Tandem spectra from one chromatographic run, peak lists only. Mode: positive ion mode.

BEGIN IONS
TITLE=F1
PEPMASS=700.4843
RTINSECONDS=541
309.179 999
362.236 649
343.226 578
415.270 557
311.246 528
598.410 514
374.301 507
308.184 493
434.219 478
265.033 443
286.119 435
408.298 421
447.258 421
693.936 407
317.180 400
684.503 357
367.233 350
698.315 328
299.199 307
628.415 300
682.461 278
241.176 271
END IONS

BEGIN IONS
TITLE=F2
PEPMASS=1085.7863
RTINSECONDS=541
584.389 999
585.390 244
586.392 229
524.370 107
525.377 104
348.213 70
585.281 54
406.776 49
456.266 46
159.120 46
614.402 44
515.223 43
584.729 42
525.302 33
376.215 32
523.380 32
580.385 29
584.505 29
END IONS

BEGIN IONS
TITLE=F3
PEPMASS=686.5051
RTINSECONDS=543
686.497 999
684.480 143
572.393 94
573.393 42
630.434 23
584.427 16
668.489 15
570.379 13
585.439 12
631.430 11
628.416 10
574.396 9
669.489 8
571.375 6
554.370 6
630.498 6
431.267 5
683.437 5
374.300 5
END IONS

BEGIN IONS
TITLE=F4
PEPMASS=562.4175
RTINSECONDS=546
266.212 999
484.378 828
502.389 580
466.367 573
311.237 383
485.381 361
503.391 261
267.216 254
467.370 227
111.080 193
156.137 187
98.059 129
137.096 121
312.242 117
139.112 116
175.148 75
328.264 71
133.102 54
97.065 52
201.165 51
358.275 51
486.384 50
105.070 48
121.101 45
210.185 45
504.392 44
219.174 44
128.106 42
109.099 40
329.245 39
136.114 38
294.204 36
135.082 36
448.359 36
346.275 35
91.052 35
END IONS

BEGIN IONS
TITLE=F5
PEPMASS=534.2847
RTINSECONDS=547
278.245 999
532.278 707
292.229 470
472.375 239
279.248 200
473.380 175
266.212 160
352.251 122
500.331 99
149.133 97
256.266 97
502.312 93
299.233 86
154.123 85
454.365 85
531.338 85
225.201 82
436.268 78
293.229 77
97.062 68
518.333 68
48.913 67
532.399 67
350.915 64
112.122 61
133.102 60
356.229 59
175.155 58
345.199 57
368.185 57
105.071 54
156.145 54
203.143 54
359.312 50
161.093 49
275.230 49
END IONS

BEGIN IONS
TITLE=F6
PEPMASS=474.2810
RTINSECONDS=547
474.275 999
471.291 45
350.211 44
202.120 43
256.266 41
304.685 35
278.256 34
209.191 28
189.122 28
143.088 27
175.146 27
163.148 25
374.297 25
177.095 24
298.192 24
191.181 24
392.150 24
415.242 23
431.219 23
188.064 22
295.125 22
472.339 22
END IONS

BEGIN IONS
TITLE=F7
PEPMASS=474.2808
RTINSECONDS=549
474.275 999
455.349 38
330.228 35
471.794 33
472.313 32
308.732 30
125.119 29
333.184 29
337.233 28
471.312 28
450.090 28
315.213 27
413.254 24
159.117 23
363.171 22
331.218 20
412.226 20
215.079 19
471.276 19
438.296 18
END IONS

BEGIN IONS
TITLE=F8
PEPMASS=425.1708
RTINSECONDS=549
345.239 999
346.244 164
181.102 112
187.143 106
131.081 94
301.222 94
241.196 93
425.165 92
159.119 77
166.098 77
390.447 74
238.172 73
305.253 73
337.211 73
122.106 72
201.123 72
275.064 72
364.675 72
266.204 62
256.262 60
259.204 60
119.087 58
411.166 58
423.271 57
423.367 55
173.094 54
265.196 53
283.205 53
294.217 53
422.352 53
171.039 52
145.099 50
143.081 49
312.215 49
170.080 48
195.126 48
END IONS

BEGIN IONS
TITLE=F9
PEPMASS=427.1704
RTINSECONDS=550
345.240 999
346.247 282
425.163 210
121.101 123
256.264 106
147.081 92
287.204 89
133.101 87
93.068 85
105.069 79
119.086 76
207.073 76
271.205 75
187.150 73
159.116 67
411.359 67
425.235 66
425.295 65
130.080 63
319.291 59
135.076 58
152.064 58
347.241 58
103.053 56
149.134 56
167.094 54
171.081 54
271.241 54
330.232 54
199.147 50
239.157 48
278.252 46
157.104 44
131.084 43
275.200 43
186.070 41
END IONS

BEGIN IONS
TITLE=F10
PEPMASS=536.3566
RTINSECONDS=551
278.245 999
279.249 464
266.212 139
500.335 132
534.352 129
345.192 110
518.339 101
256.269 96
519.353 83
536.359 78
533.346 74
327.160 72
503.331 68
267.217 55
520.326 55
156.141 50
307.265 49
492.296 48
END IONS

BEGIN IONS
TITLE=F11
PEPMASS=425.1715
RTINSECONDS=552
345.240 999
346.244 235
347.238 81
422.361 75
275.244 63
305.244 56
135.081 55
166.093 49
402.863 47
277.212 46
149.094 45
95.087 44
402.993 44
170.025 43
211.148 41
328.263 41
391.101 41
241.039 39
295.247 39
403.372 32
173.133 31
423.319 31
191.144 31
271.207 29
383.221 27
END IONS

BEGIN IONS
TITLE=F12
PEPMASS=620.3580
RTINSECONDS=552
618.356 999
620.354 523
316.188 389
348.215 283
288.193 240
289.199 234
376.209 175
210.190 89
560.332 87
317.191 85
293.126 84
617.481 80
364.276 78
349.220 76
559.335 75
204.079 69
330.179 69
251.122 68
290.246 66
618.483 66
404.132 65
457.173 65
496.804 65
313.155 64
321.170 64
232.169 63
170.056 62
360.783 62
184.068 61
617.415 60
107.089 55
135.082 53
169.088 53
369.300 50
377.216 49
574.323 49
END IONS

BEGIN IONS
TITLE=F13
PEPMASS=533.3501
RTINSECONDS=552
278.246 999
279.250 193
533.344 173
266.211 57
531.343 39
402.863 30
292.223 29
256.259 27
489.346 24
276.243 23
471.338 23
174.948 22
280.251 20
332.202 20
515.328 19
518.338 18
493.312 18
293.261 15
257.271 15
441.373 14
277.206 14
531.501 13
END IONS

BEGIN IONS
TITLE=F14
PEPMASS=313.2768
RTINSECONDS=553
256.264 999
257.270 170
109.100 153
284.245 125
293.242 91
105.070 90
91.055 71
275.240 67
275.824 65
145.101 62
197.136 60
125.096 52
239.241 51
110.105 46
128.108 45
284.738 45
116.104 44
END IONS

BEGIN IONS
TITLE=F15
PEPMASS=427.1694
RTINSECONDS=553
345.241 999
346.242 277
427.164 155
347.250 74
425.166 67
107.088 53
351.225 47
135.080 46
152.111 37
327.223 32
390.302 29
265.200 29
135.118 28
199.150 27
173.132 26
330.241 26
109.104 25
169.105 25
225.070 24
133.103 21
197.132 21
257.280 21
355.331 21
407.327 21
END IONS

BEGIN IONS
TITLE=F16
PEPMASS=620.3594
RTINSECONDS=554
618.354 999
620.355 810
288.194 568
348.214 535
316.189 440
289.199 223
376.211 195
377.208 158
558.335 141
617.421 132
349.224 114
369.294 112
210.184 104
317.190 88
281.187 87
494.435 83
509.284 83
124.084 81
561.345 81
560.321 80
278.211 74
266.207 71
367.217 70
256.266 65
365.279 65
574.325 60
203.137 55
369.236 55
585.374 54
END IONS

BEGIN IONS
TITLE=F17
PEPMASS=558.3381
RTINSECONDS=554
558.337 999
288.194 562
316.187 155
289.193 145
256.266 125
304.155 103
307.226 103
306.282 80
123.077 77
281.187 73
316.982 73
311.134 71
399.295 71
430.341 68
255.127 67
91.054 64
387.257 64
257.271 55
555.323 54
479.306 51
317.191 50
556.320 50
END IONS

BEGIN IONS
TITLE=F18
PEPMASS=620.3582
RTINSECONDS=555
618.352 999
288.194 388
620.351 250
348.214 193
289.196 177
316.187 158
349.221 103
317.197 88
364.285 77
313.206 72
350.223 60
560.328 57
378.221 53
432.246 53
175.027 51
432.714 50
249.105 49
376.212 48
558.337 47
617.380 47
133.100 43
256.267 42
290.203 41
362.269 41
618.277 41
561.340 38
363.271 37
367.232 36
245.083 33
559.321 32
END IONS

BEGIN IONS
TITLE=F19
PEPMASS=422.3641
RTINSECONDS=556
345.240 999
422.359 428
305.245 307
346.244 144
139.114 111
420.118 96
359.144 91
131.087 84
353.273 84
306.245 77
234.178 75
277.216 74
185.130 73
173.136 70
276.153 70
285.246 69
402.873 69
221.132 67
420.341 60
135.115 59
133.099 56
163.153 54
313.274 50
342.114 50
239.159 47
341.220 47
149.134 45
394.247 45
END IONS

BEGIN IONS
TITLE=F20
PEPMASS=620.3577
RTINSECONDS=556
618.355 999
620.351 575
288.191 515
316.188 210
376.210 175
348.214 161
559.338 129
267.212 119
563.249 119
614.656 118
161.130 105
317.185 104
293.204 97
349.223 94
289.202 93
177.119 92
364.285 89
558.335 89
337.164 87
342.748 87
560.313 87
362.269 86
162.108 85
321.173 85
95.085 83
147.117 82
350.747 82
617.322 82
109.101 80
172.126 80
618.482 79
617.400 78
432.717 76
561.338 68
173.131 65
544.341 64
END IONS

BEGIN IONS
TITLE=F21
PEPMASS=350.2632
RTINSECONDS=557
350.260 999
109.102 550
313.272 471
331.217 449
131.003 354
331.286 343
295.189 339
239.240 317
333.291 279
311.178 256
335.290 249
299.698 234
257.263 226
318.204 226
112.033 215
314.276 181
240.246 177
187.153 170
231.143 166
314.210 166
313.205 158
291.114 151
END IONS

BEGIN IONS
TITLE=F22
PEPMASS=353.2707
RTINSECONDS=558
353.266 999
338.341 170
100.077 81
321.317 51
350.758 50
121.099 49
156.139 44
350.260 43
164.097 39
295.191 38
336.301 36
137.097 35
331.219 33
350.655 33
351.733 32
141.025 32
247.135 31
321.762 31
131.007 30
313.208 30
317.286 30
185.060 29
225.081 28
351.254 26
149.012 26
209.117 23
135.113 22
223.096 21
125.095 20
END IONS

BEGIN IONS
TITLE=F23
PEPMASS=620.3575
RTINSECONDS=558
618.352 999
288.193 388
316.188 329
620.353 285
348.214 256
558.328 108
289.196 84
376.205 84
349.216 81
560.319 66
293.134 55
317.192 51
559.326 49
617.323 43
232.165 39
281.185 39
229.141 36
148.095 33
156.165 33
296.154 33
377.209 31
556.631 31
363.204 31
391.201 29
516.313 28
617.404 28
350.226 27
345.191 25
617.446 24
258.134 23
618.252 22
558.425 22
618.209 22
562.385 20
616.395 20
END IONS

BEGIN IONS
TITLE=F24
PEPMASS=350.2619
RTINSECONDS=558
350.257 999
311.154 325
223.050 319
313.271 301
331.209 280
155.091 200
252.823 194
207.104 185
314.221 185
313.690 179
314.307 176
157.158 173
327.153 173
323.705 170
275.200 155
313.205 146
331.277 146
201.093 125
END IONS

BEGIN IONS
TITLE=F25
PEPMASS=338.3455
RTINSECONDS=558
336.253 999
224.129 805
195.090 74
225.130 55
240.272 55
137.092 41
152.107 40
311.186 38
336.828 38
110.076 34
172.120 31
329.213 30
150.093 28
156.139 24
END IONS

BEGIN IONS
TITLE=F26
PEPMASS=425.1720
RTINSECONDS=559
345.241 999
346.244 299
422.364 191
423.363 155
135.082 142
425.173 106
107.084 98
423.278 82
394.241 75
185.136 69
147.115 65
183.020 61
183.122 61
301.186 60
306.254 56
129.074 54
119.082 52
117.070 49
190.085 48
313.201 48
305.255 44
283.207 43
324.278 42
387.326 41
END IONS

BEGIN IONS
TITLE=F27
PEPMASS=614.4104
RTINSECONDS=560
614.402 999
348.216 631
288.194 578
554.381 298
494.360 193
349.217 137
316.189 128
555.381 123
376.208 102
495.363 97
289.196 93
224.201 43
558.331 41
556.385 29
229.156 25
317.188 24
246.183 23
350.224 22
476.349 22
536.371 19
293.128 19
477.353 18
377.212 17
112.075 17
121.097 16
234.149 15
290.192 14
282.279 14
360.267 14
496.370 14
611.354 14
145.100 13
225.210 13
387.249 13
179.104 12
230.161 12
END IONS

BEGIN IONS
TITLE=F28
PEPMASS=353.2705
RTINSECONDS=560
353.266 999
338.341 256
329.163 68
303.309 55
351.227 53
350.760 49
149.130 45
265.263 45
133.004 44
97.107 43
337.287 43
335.292 38
351.194 37
339.284 33
336.294 32
313.287 30
END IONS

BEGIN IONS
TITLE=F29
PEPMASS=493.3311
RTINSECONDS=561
493.325 999
491.315 107
155.115 84
452.309 51
358.206 49
451.321 49
455.327 48
261.220 47
313.200 44
265.044 44
185.082 39
167.067 35
END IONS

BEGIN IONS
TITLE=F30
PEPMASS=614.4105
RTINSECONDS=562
288.195 999
348.215 958
554.379 683
494.359 370
349.212 339
555.379 250
316.188 201
289.190 173
376.209 160
246.181 125
107.085 90
311.264 84
282.281 82
133.099 81
556.385 80
224.203 79
265.247 79
283.276 77
612.393 77
243.136 75
139.131 74
495.362 73
538.250 73
224.178 71
612.408 71
612.482 71
326.211 69
231.147 67
149.050 64
407.246 64
235.149 63
477.372 63
610.380 63
145.101 59
558.332 59
377.211 58
END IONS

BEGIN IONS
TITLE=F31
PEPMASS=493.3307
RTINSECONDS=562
155.121 999
295.205 737
156.124 630
243.209 630
491.075 573
491.328 557
207.070 532
415.270 524
329.235 516
350.250 500
350.750 500
455.350 500
328.236 491
413.192 491
333.866 483
341.736 475
271.244 467
287.217 467
327.742 442
240.147 401
313.275 401
327.232 352
283.172 344
353.265 344
END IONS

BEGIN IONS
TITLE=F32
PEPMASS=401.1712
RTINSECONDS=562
321.241 999
322.244 443
382.368 227
305.247 170
336.323 128
183.119 124
383.378 103
119.085 99
209.187 97
354.334 97
151.149 81
131.084 79
121.096 77
353.314 77
271.232 75
277.215 74
135.117 71
235.211 69
159.115 66
381.318 66
399.314 65
399.215 59
175.147 58
337.304 56
149.130 55
259.206 55
296.284 55
175.019 54
199.153 52
123.114 51
151.112 51
350.259 51
283.260 48
323.242 47
185.133 44
155.086 43
END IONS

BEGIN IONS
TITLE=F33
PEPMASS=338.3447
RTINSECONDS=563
224.129 999
336.253 992
225.132 235
195.087 171
109.102 128
226.135 104
338.344 92
95.090 74
245.141 71
316.889 66
194.089 65
323.218 65
154.096 64
188.178 62
150.090 59
319.307 56
178.121 50
196.095 44
301.293 40
END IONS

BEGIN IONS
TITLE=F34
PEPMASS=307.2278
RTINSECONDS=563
307.224 999
305.252 192
107.085 104
305.294 75
304.265 71
305.160 65
248.121 59
239.196 57
119.087 51
109.100 49
287.243 39
END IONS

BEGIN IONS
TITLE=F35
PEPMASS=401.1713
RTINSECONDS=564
321.239 999
382.369 201
322.242 197
354.335 183
401.172 162
355.327 144
383.366 111
319.297 108
241.193 83
198.190 81
107.082 76
281.246 74
381.316 74
149.024 73
353.319 64
363.310 63
214.126 62
336.326 58
382.315 57
259.168 53
119.088 53
235.202 53
305.244 53
170.094 52
121.102 51
312.181 51
147.117 50
323.261 49
118.044 47
151.113 47
209.138 47
95.083 46
115.113 45
318.059 45
155.149 42
149.128 41
END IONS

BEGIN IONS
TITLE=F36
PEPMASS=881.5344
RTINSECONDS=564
881.523 999
879.563 144
696.431 111
493.323 78
501.322 73
809.502 73
697.424 55
538.305 49
494.347 41
94.079 39
287.960 38
71.936 37
168.144 37
810.509 37
128.114 37
184.135 37
451.251 37
413.274 33
503.262 33
879.490 30
422.359 29
878.503 29
596.369 28
698.434 27
END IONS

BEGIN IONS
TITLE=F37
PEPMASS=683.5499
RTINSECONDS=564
353.266 999
354.272 295
350.260 88
231.142 78
313.204 71
515.396 65
451.293 64
355.271 56
515.894 56
334.251 51
572.392 49
509.326 48
350.762 47
365.212 46
180.116 43
351.262 42
630.429 40
405.127 36
198.139 36
223.046 35
510.320 34
573.400 33
165.128 31
680.393 31
267.153 31
401.164 29
624.269 29
363.215 28
321.134 27
569.267 27
206.052 27
307.225 27
350.165 27
303.153 26
305.224 26
242.148 26
END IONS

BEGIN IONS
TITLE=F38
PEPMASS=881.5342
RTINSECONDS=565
881.522 999
879.559 135
697.427 71
696.416 67
809.489 50
493.325 48
501.322 45
377.324 45
879.483 42
469.270 41
695.308 41
878.593 40
150.097 37
465.890 37
538.312 36
562.385 36
311.307 35
523.256 35
109.066 34
465.259 34
861.529 30
384.224 28
878.388 27
502.322 26
422.355 23
596.395 23
715.397 23
END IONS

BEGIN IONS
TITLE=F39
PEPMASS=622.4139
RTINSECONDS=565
622.407 999
288.196 282
348.214 146
316.189 140
292.235 100
289.195 98
563.412 96
181.123 95
145.105 92
312.188 89
349.213 88
620.415 87
619.381 83
423.280 81
317.187 80
421.233 80
562.385 80
259.204 79
437.289 79
466.087 77
619.456 72
163.154 68
412.123 64
620.378 64
298.186 62
602.289 58
147.113 54
393.145 52
353.270 51
END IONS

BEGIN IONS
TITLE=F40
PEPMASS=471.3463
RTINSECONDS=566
162.077 999
469.311 261
310.274 239
183.063 131
311.277 111
130.048 85
227.144 83
288.234 78
188.124 76
107.084 75
341.201 75
206.133 74
297.224 71
171.119 69
436.281 69
163.076 65
182.079 65
455.362 65
219.104 60
102.053 53
END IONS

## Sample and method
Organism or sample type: Cyanobacteria
Instrument: maXis
Preparation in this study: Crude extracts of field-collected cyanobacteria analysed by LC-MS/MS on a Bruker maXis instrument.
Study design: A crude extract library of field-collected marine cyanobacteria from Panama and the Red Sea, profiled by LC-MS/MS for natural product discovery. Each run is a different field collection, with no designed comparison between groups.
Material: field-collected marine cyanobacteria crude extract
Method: maXis LC-MS/MS
Project: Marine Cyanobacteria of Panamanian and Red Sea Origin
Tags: cyanobacteria
